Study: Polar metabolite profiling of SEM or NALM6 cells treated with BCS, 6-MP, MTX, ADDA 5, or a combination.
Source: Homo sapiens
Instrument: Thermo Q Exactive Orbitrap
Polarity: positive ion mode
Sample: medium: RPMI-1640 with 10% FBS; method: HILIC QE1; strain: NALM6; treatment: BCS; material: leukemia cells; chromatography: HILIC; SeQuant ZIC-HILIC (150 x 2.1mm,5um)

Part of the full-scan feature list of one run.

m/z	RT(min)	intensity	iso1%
226.070	8.82	1.1e5	-
243.043	8.82	1.0e5	-
433.091	8.85	5.9e5	24
356.075	8.85	4.2e5	-
292.113	8.85	3.4e5	-
488.066	8.85	3.1e5	-
489.073	8.85	2.7e5	-
521.064	8.85	9.8e4	-
372.070	8.85	7.9e4	-
298.096	8.88	8.8e5	-
261.071	8.88	8.1e5	-
139.055	8.88	6.5e5	-
234.097	8.88	6.4e5	-
340.080	8.88	6.2e5	-
134.045	8.88	6.0e5	-
310.112	8.88	5.1e5	-
431.075	8.88	4.7e5	-
195.076	8.88	4.2e5	-
475.094	8.88	4.2e5	23
491.089	8.88	3.6e5	-
454.118	8.88	3.6e5	-
154.050	8.88	3.5e5	-
279.082	8.88	3.3e5	-
177.065	8.88	3.1e5	-
437.092	8.88	3.0e5	-
309.079	8.88	2.9e5	-
274.103	8.88	2.8e5	-
561.081	8.88	2.7e5	-
117.102	8.88	2.4e5	-
379.059	8.88	2.0e5	-
216.984	8.88	2.0e5	-
163.058	8.88	1.8e5	-
430.037	8.88	1.6e5	-
272.999	8.88	1.5e5	-
722.508	8.88	1.5e5	-
126.266	8.88	1.5e5	-
219.097	8.88	1.4e5	-
356.167	8.88	1.3e5	-
184.108	8.88	1.3e5	-
170.092	8.88	1.3e5	-
428.384	8.88	1.2e5	-
163.097	8.88	1.2e5	-
202.180	8.88	1.1e5	-
170.081	8.88	9.5e4	-
649.093	8.90	8.7e5	26
72.068	8.90	6.5e5	-
198.076	8.90	6.4e5	-
124.049	8.90	4.4e5	-
324.085	8.90	4.0e5	-
376.026	8.90	3.3e5	-
308.108	8.90	3.0e5	-
152.034	8.90	2.5e5	-
378.068	8.90	2.5e5	-
103.086	8.90	1.7e5	-
123.040	8.90	1.6e5	-
161.082	8.90	1.5e5	-
177.032	8.90	1.5e5	-
124.039	8.90	1.4e5	-
187.023	8.90	1.4e5	-
143.081	8.90	1.3e5	-
119.081	8.90	1.3e5	-
97.076	8.90	1.2e5	-
90.091	8.90	1.1e5	-
72.081	8.90	1.0e5	-
340.063	8.90	1.0e5	-
184.066	8.93	5.1e5	-
196.119	8.93	4.9e5	-
155.010	8.93	2.5e5	-
323.078	8.93	1.8e5	-
284.069	8.93	1.3e5	-
250.998	8.96	5.0e5	-
367.016	8.96	3.1e5	-
336.139	8.96	2.7e5	-
176.961	8.96	1.9e5	-
294.115	8.96	1.7e5	-
353.020	8.96	1.6e5	-
378.150	8.96	1.5e5	-
442.037	8.96	1.5e5	-
548.228	8.96	1.4e5	-
152.081	8.96	1.1e5	-
209.055	8.96	1.1e5	-
299.100	8.96	1.1e5	-
134.060	8.96	9.2e4	-
228.232	8.96	9.1e4	-
179.081	8.96	8.8e4	-
221.055	8.96	7.9e4	-
117.066	8.98	2.9e5	-
126.066	8.98	2.1e5	-
448.047	8.98	2.0e5	-
73.076	8.98	1.8e5	-
388.998	8.98	1.7e5	-
251.185	8.98	1.4e5	-
219.056	8.98	1.3e5	-
151.050	8.98	1.3e5	-
321.045	8.98	1.3e5	-
145.060	8.98	1.3e5	-
519.259	8.98	1.2e5	-
602.155	8.98	1.1e5	-
287.087	8.98	1.0e5	-
85.076	9.01	3.3e5	-
